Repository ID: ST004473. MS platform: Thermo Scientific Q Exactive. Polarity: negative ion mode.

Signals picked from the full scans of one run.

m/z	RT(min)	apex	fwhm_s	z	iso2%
137.892	2.97	7.6e4	6	-	-
96.922	2.97	7.4e4	4	-	-
738.509	2.97	6.7e4	4	1	-
173.004	2.97	5.1e4	5	-	-
80.894	2.97	4.1e4	11	-	-
130.957	2.97	3.5e4	4	-	-
115.004	2.98	1.6e5	13	-	-
88.004	2.98	9.1e4	68	-	-
224.068	2.98	6.7e4	4	-	-
209.934	2.98	5.7e4	8	-	-
199.098	2.98	4.9e4	32	-	-
226.145	2.98	4.5e4	5	-	-
204.015	2.98	4.5e4	4	-	-
141.046	2.98	4.2e4	4	-	-
85.029	2.99	2.6e5	25	-	-
210.932	2.99	2.5e5	9	-	-
252.884	2.99	2.4e5	24	-	-
254.882	2.99	2.3e5	23	-	-
172.040	2.99	1.4e5	6	1	-
74.962	2.99	1.2e5	10	-	-
840.577	2.99	1.1e5	6	1	-
250.982	2.99	1.0e5	9	-	-
868.608	2.99	9.9e4	6	1	-
149.024	2.99	6.9e4	26	-	-
816.577	2.99	6.0e4	6	1	-
864.577	2.99	5.8e4	6	1	-
130.015	2.99	4.7e4	5	-	-
313.095	2.99	4.2e4	4	-	-
252.979	2.99	3.9e4	8	-	-
294.931	2.99	3.8e4	14	-	-
239.033	2.99	3.7e4	4	-	-
842.556	2.99	3.5e4	5	1	-
296.929	2.99	3.5e4	13	-	-
194.906	3.00	3.3e5	32	-	-
286.912	3.00	8.1e4	9	-	-
149.001	3.00	6.2e4	5	-	-
137.036	3.00	6.0e4	35	-	-
153.031	3.00	4.7e4	13	-	-
76.959	3.00	4.5e4	12	-	-
288.909	3.00	3.5e4	9	-	-
95.010	3.01	8.1e4	9	-	-
195.906	3.01	4.4e4	26	-	-
236.953	3.02	5.4e4	21	-	-
235.954	3.03	3.6e5	20	-	-
232.925	3.03	1.2e5	19	-	-
123.902	3.03	6.9e4	23	-	-
156.965	3.03	5.5e4	17	-	-
332.860	3.03	4.1e4	29	-	-
330.862	3.03	3.8e4	27	-	-
74.024	3.04	9.2e4	4	-	-
71.014	3.04	9.0e4	17	-	-
313.931	3.04	6.0e4	15	-	-
133.014	3.04	3.6e4	25	-	-
166.984	3.05	1.7e5	20	-	-
94.951	3.05	7.6e4	4	-	-
136.991	3.05	4.6e4	73	-	-
116.973	3.06	1.7e5	20	-	-
278.001	3.06	7.9e4	17	-	-
223.020	3.06	4.9e4	17	-	-
281.108	3.06	4.4e4	15	-	-
158.127	3.07	6.0e4	6	-	-
174.955	3.07	5.6e4	22	-	-
107.036	3.07	3.8e4	6	-	-
156.991	3.08	1.4e5	23	-	-
180.926	3.08	7.1e4	16	-	-
156.944	3.08	3.9e4	18	-	-
246.898	3.08	3.8e4	15	-	-
196.994	3.09	1.6e5	27	-	-
105.038	3.09	1.4e5	20	-	-
188.939	3.09	8.9e4	17	-	-
167.066	3.09	8.8e4	27	-	-
151.061	3.09	6.2e4	40	-	-
118.970	3.09	6.1e4	16	-	-
201.026	3.09	4.0e4	15	-	-
222.937	3.09	3.9e4	15	-	-
129.050	3.11	6.0e4	42	-	-
102.056	3.11	5.3e4	43	-	-
217.003	3.11	4.4e4	13	-	-
227.087	3.11	4.2e4	22	-	-
127.001	3.11	3.9e4	17	-	-
232.979	3.12	8.7e4	20	-	-
142.996	3.12	6.6e4	18	-	-
246.981	3.12	6.4e4	14	-	-
270.943	3.12	4.8e4	15	-	-
115.004	3.13	1.2e5	8	-	-
119.035	3.13	9.7e4	49	-	-
95.010	3.13	8.7e4	19	-	-
158.127	3.13	6.1e4	3	-	-
141.070	3.13	3.8e4	16	-	-
228.932	3.14	9.3e4	15	-	-
181.009	3.15	2.5e5	19	-	-
162.960	3.15	1.4e5	17	-	-
173.957	3.15	8.0e4	20	-	-
204.971	3.16	1.4e5	15	-	-
143.991	3.16	6.0e4	11	-	-
144.975	3.16	5.2e4	18	-	-
263.097	3.16	4.7e4	20	-	-
254.961	3.16	4.3e4	26	-	-
142.020	3.17	1.2e5	19	-	-
156.999	3.17	6.6e4	80	-	-
194.940	3.17	4.5e4	18	-	-
113.022	3.18	1.9e5	16	-	-
100.986	3.18	1.0e5	28	-	-
158.125	3.19	2.6e5	5	-	-
155.947	3.19	5.4e4	22	-	-
108.996	3.20	3.2e5	21	-	-
95.980	3.20	3.0e5	41	-	-
169.017	3.20	6.6e4	24	-	-
140.963	3.20	3.5e4	7	-	-
176.984	3.21	9.3e4	27	-	-
94.951	3.21	8.8e4	7	-	-
134.973	3.21	5.6e4	23	-	-
85.974	3.21	4.2e4	22	-	-
78.967	3.21	3.7e4	27	-	-
96.977	3.22	2.0e5	74	-	-
82.041	3.22	4.1e4	18	-	-
97.041	3.22	3.5e4	15	-	-
121.014	3.23	6.1e4	32	-	-
241.073	3.23	6.1e4	25	-	-
120.020	3.25	6.1e4	32	-	-
157.053	3.26	1.7e5	4	-	-
152.035	3.28	2.5e5	40	-	-
122.025	3.28	4.9e4	43	-	-
156.005	3.28	4.6e4	68	-	-
283.114	3.29	3.6e4	7	-	-
190.087	3.31	2.0e5	13	-	-
96.985	3.31	5.1e4	42	-	-
283.418	3.31	4.4e4	6	-	-
188.035	3.31	3.5e4	48	-	-
159.058	3.33	3.1e5	7	-	-
159.129	3.33	1.2e5	8	-	-
157.077	3.33	4.3e4	24	-	-
114.936	3.33	3.8e4	10	-	-
156.046	3.34	1.7e5	26	-	-
75.009	3.35	3.1e5	25	-	-
87.003	3.35	4.4e4	13	-	-
74.024	3.36	8.1e4	19	-	-
158.090	3.36	6.6e4	4	-	-
91.055	3.36	4.5e4	9	-	-
86.025	3.38	8.1e4	52	-	-
298.914	3.38	4.4e4	20	-	-
190.949	3.38	4.2e4	9	-	-
176.072	3.39	3.4e5	23	1	-
132.045	3.39	1.5e5	37	-	-
257.240	3.39	9.7e4	4	-	-
361.065	3.39	8.6e4	10	-	-
169.041	3.39	8.1e4	37	-	-
143.991	3.39	6.9e4	5	-	-
188.952	3.39	5.3e4	9	-	-
131.038	3.39	4.8e4	8	-	-
72.009	3.39	4.6e4	101	-	-
77.969	3.39	4.1e4	35	-	-
340.924	3.40	5.6e4	24	-	-
297.280	3.40	4.7e4	20	-	-
72.993	3.40	3.8e4	51	-	-
159.058	3.41	3.7e5	6	1	-
95.025	3.41	3.5e5	22	-	-
157.053	3.41	2.8e5	19	-	-
95.980	3.41	2.3e5	36	-	-
311.296	3.41	9.2e4	48	-	-
156.065	3.42	2.1e5	20	-	-
215.083	3.42	9.4e4	19	-	-
87.003	3.42	4.5e4	4	-	-
443.336	3.42	3.6e4	19	-	-
282.252	3.43	2.5e5	24	-	-
255.102	3.43	1.5e5	4	-	-
283.112	3.43	9.0e4	12	1	-
188.018	3.43	7.8e4	18	-	-
94.951	3.43	7.2e4	29	-	-
447.135	3.43	6.7e4	11	-	-
145.042	3.43	6.6e4	17	-	-
130.019	3.43	5.4e4	19	-	-
343.286	3.43	4.9e4	20	-	-
124.040	3.43	4.2e4	52	-	-
204.067	3.43	3.9e4	17	-	-
248.998	3.44	7.7e4	13	-	-
117.056	3.44	4.1e4	14	-	-
283.419	3.45	5.8e4	5	-	-
95.011	3.45	5.0e4	5	-	-
130.114	3.45	3.8e4	3	-	-
169.077	3.46	1.2e5	26	-	-
255.365	3.46	1.1e5	4	-	-
82.030	3.46	1.0e5	76	-	-
268.236	3.46	3.8e4	20	-	-
159.058	3.47	4.0e5	3	-	-
160.065	3.47	2.0e5	26	1	-
255.102	3.47	1.7e5	5	1	-
442.333	3.47	1.2e5	16	-	-
299.202	3.47	3.6e4	13	-	-
279.233	3.48	3.0e5	41	1	-
336.899	3.48	1.1e5	41	-	-
270.252	3.48	9.1e4	25	-	-
225.140	3.48	4.2e4	25	-	-
267.233	3.49	1.6e5	41	-	-
218.082	3.50	1.3e5	25	-	-
315.254	3.50	1.1e5	19	-	-
91.030	3.50	8.7e4	7	-	-
92.025	3.50	5.8e4	19	-	-
124.052	3.50	5.0e4	5	-	-
105.046	3.50	4.9e4	40	-	-
123.056	3.50	4.7e4	10	-	-
164.035	3.51	3.7e5	13	-	-
92.051	3.51	1.6e5	12	-	-
96.009	3.51	4.1e4	76	-	-
271.228	3.51	4.0e4	22	-	-
144.100	3.52	2.3e5	4	1	-
414.302	3.52	1.9e5	12	-	-
146.061	3.52	1.2e5	21	-	-
283.416	3.52	7.0e4	9	-	-
130.113	3.52	4.9e4	9	-	-
425.364	3.52	4.6e4	12	-	-
459.327	3.52	4.1e4	31	-	-
87.003	3.52	4.0e4	8	-	-
142.051	3.52	3.9e4	29	-	-
143.991	3.53	1.6e5	6	-	-
120.045	3.53	8.4e4	18	-	-
211.036	3.53	6.7e4	19	-	-
116.074	3.53	3.8e4	36	-	-
200.093	3.53	3.5e4	16	-	-
94.951	3.54	5.2e4	5	-	-
283.114	3.54	4.7e4	5	-	-
200.047	3.55	6.4e4	32	-	-
135.895	3.55	5.6e4	18	-	-
137.987	3.56	6.7e4	17	-	-
415.305	3.56	5.7e4	12	-	-
397.333	3.56	5.6e4	14	-	-
297.103	3.56	4.0e4	23	-	-
92.928	3.57	2.3e5	14	-	-
95.010	3.57	5.3e4	5	-	-
411.348	3.57	3.5e4	35	-	-
94.925	3.58	1.6e5	15	-	-
255.105	3.58	1.5e5	6	-	-
239.202	3.58	1.1e5	24	-	-
159.128	3.58	9.6e4	14	-	-
181.941	3.58	4.5e4	8	-	-
144.101	3.59	1.9e5	6	-	-
255.364	3.59	1.6e5	3	-	-
242.221	3.59	1.5e5	26	-	-
277.181	3.59	4.3e4	15	-	-
95.025	3.61	2.5e5	11	-	-
264.009	3.61	1.3e5	12	-	-
236.106	3.61	8.5e4	14	-	-
181.018	3.61	7.1e4	26	-	-
82.041	3.61	4.1e4	15	-	-
221.155	3.63	7.4e4	34	-	-
369.301	3.63	4.7e4	23	-	-
157.053	3.64	1.8e5	5	-	-
316.880	3.64	5.0e4	34	-	-
183.066	3.65	1.2e5	31	-	-
214.055	3.66	9.1e4	29	-	-
225.186	3.67	1.2e5	29	1	-
94.951	3.67	5.8e4	5	-	-
383.317	3.68	3.6e4	24	-	-
136.017	3.70	4.5e4	85	-	-
335.902	3.70	3.5e4	34	-	-
118.030	3.71	1.2e5	36	-	-
95.010	3.72	7.0e4	30	-	-
222.991	3.73	4.7e4	38	-	-
228.205	3.74	2.0e5	27	-	-
148.953	3.74	1.4e5	82	-	-
300.968	3.74	5.9e4	43	-	-
213.186	3.75	1.6e5	28	-	-
276.932	3.76	1.1e5	47	-	-
314.130	3.76	9.4e4	21	-	-
179.035	3.77	1.3e5	29	-	-
143.991	3.77	7.5e4	11	-	-
157.996	3.78	1.5e5	4	-	-
105.979	3.78	7.8e4	13	-	-
94.005	3.79	1.8e5	141	-	-
165.041	3.79	1.5e5	23	-	-
158.956	3.79	5.8e4	33	-	-
145.087	3.80	9.2e4	17	-	-
101.981	3.80	7.0e4	13	-	-
187.098	3.82	1.1e5	25	-	-
401.088	3.82	9.0e4	12	1	-
182.989	3.82	6.2e4	24	-	-
160.954	3.82	6.0e4	54	-	-
683.584	3.82	5.3e4	43	-	-
143.992	3.82	4.5e4	8	-	-
346.260	3.82	4.0e4	20	-	-
219.175	3.83	4.0e5	47	-	-
248.973	3.83	1.8e5	70	-	-
157.053	3.83	1.1e5	11	-	-
214.109	3.83	8.3e4	15	-	-
181.077	3.83	7.8e4	13	-	-
419.329	3.83	4.3e4	32	-	-
655.552	3.83	4.3e4	44	-	-
186.104	3.84	1.4e5	71	-	-
380.906	3.84	4.3e4	11	-	-
197.097	3.84	3.9e4	49	-	-
339.928	3.85	1.0e5	18	-	-
403.307	3.85	4.1e4	16	-	-
375.276	3.85	3.8e4	17	-	-
396.349	3.86	1.9e5	22	1	-
219.078	3.86	1.6e5	7	1	-
205.160	3.86	1.0e5	40	-	-
141.011	3.86	8.9e4	24	-	-
133.077	3.86	3.7e4	32	-	-
215.052	3.86	3.5e4	35	-	-
159.128	3.87	4.2e4	12	-	-
395.390	3.87	3.8e4	24	-	-
191.108	3.88	9.9e4	50	-	-
367.358	3.88	9.0e4	40	-	-
213.015	3.88	8.2e4	41	-	-
341.270	3.88	4.1e4	26	-	-
297.244	3.89	2.9e5	22	1	-
223.029	3.89	1.3e5	21	-	-
108.022	3.89	7.5e4	26	-	-
357.938	3.89	6.5e4	15	-	-
282.073	3.89	3.9e4	9	-	-
132.082	3.90	1.1e5	14	-	-
313.079	3.90	6.0e4	21	-	-
487.328	3.90	4.8e4	14	-	-
512.269	3.90	4.8e4	15	-	-
81.046	3.91	1.6e5	44	-	-
239.060	3.91	1.4e5	23	-	-
115.007	3.91	9.1e4	65	-	-
203.083	3.91	7.3e4	14	-	-
210.932	3.94	3.8e4	8	-	-
312.909	3.95	1.7e5	9	1	41
121.944	3.95	1.4e5	8	-	-
134.025	3.95	1.1e5	36	-	-
311.912	3.95	4.6e4	7	-	-
107.050	3.96	5.5e4	33	-	-
167.035	3.96	4.9e4	27	-	-
180.030	3.96	4.4e4	32	-	-
381.374	3.96	4.4e4	22	-	-
167.061	3.97	3.8e5	8	1	-
330.919	3.97	3.3e5	7	-	-
135.971	3.97	3.1e5	57	-	-
258.921	3.97	2.5e5	42	-	-
328.110	3.97	6.0e4	11	-	-
87.003	3.97	4.8e4	39	-	-
337.312	3.97	4.7e4	30	-	-
163.113	3.97	3.9e4	33	-	-
187.007	3.97	3.6e4	10	-	-
162.056	3.98	2.3e5	17	1	-
249.052	3.98	2.0e5	31	1	-
185.155	3.98	1.7e5	15	1	-
340.204	3.98	1.4e5	17	-	-
298.157	3.98	1.1e5	14	-	-
295.228	3.98	9.0e4	15	-	-
100.946	3.98	8.6e4	20	-	-
143.062	3.98	8.0e4	20	-	-
353.201	3.98	7.3e4	9	-	-
391.289	3.98	7.1e4	18	-	-
152.002	3.98	6.6e4	13	-	-
199.007	3.98	6.5e4	24	-	-
196.025	3.98	5.3e4	27	-	-
259.921	3.98	4.6e4	19	-	-
213.964	3.98	4.5e4	26	-	-
119.976	3.98	4.4e4	18	-	-
339.327	3.98	4.3e4	45	-	-
309.280	3.98	4.0e4	45	-	-
118.918	3.98	3.5e4	35	-	-
98.949	3.99	2.9e5	19	-	-
312.172	3.99	2.4e5	14	-	-
421.227	3.99	2.2e5	14	-	-
157.998	3.99	1.6e5	8	-	-
309.175	3.99	1.2e5	15	1	-
279.164	3.99	7.7e4	18	-	-
191.980	3.99	7.5e4	7	-	-
108.046	3.99	6.1e4	21	-	-
329.153	3.99	5.8e4	9	-	-
106.981	3.99	5.6e4	9	-	-
168.030	3.99	5.5e4	44	-	-
249.088	3.99	5.2e4	9	-	-
133.992	3.99	4.9e4	24	-	-
140.986	3.99	4.6e4	8	-	-
205.062	3.99	3.9e4	6	-	-
159.056	4.00	2.9e5	23	-	-
110.976	4.00	1.3e5	12	-	-
95.976	4.00	4.9e4	33	-	-
300.939	4.00	4.0e4	14	-	-
255.364	4.00	4.0e4	23	-	-
166.051	4.01	3.2e5	8	1	-
173.004	4.01	2.0e5	5	-	-
78.919	4.01	1.7e5	23	-	-
158.125	4.01	1.3e5	21	-	-
266.152	4.01	8.2e4	16	-	-
131.071	4.01	8.2e4	19	-	-
135.945	4.01	6.6e4	9	-	-
300.115	4.01	6.6e4	7	-	-
158.028	4.01	5.3e4	7	-	-
185.028	4.01	4.1e4	18	-	-
337.206	4.01	4.0e4	11	-	-
397.227	4.01	3.7e4	12	-	-
365.247	4.02	3.5e5	7	1	43
293.180	4.02	1.9e5	15	1	-
84.009	4.02	1.4e5	12	-	-
372.304	4.02	1.1e5	7	-	-
369.069	4.02	1.1e5	6	-	-
248.080	4.02	1.0e5	12	-	-
181.992	4.02	8.9e4	18	-	-
241.039	4.02	6.7e4	6	-	-
147.012	4.02	6.5e4	13	-	-
313.165	4.02	5.5e4	10	-	-
321.211	4.02	5.0e4	12	-	-
124.984	4.02	4.9e4	15	-	-
212.129	4.02	4.6e4	7	-	-
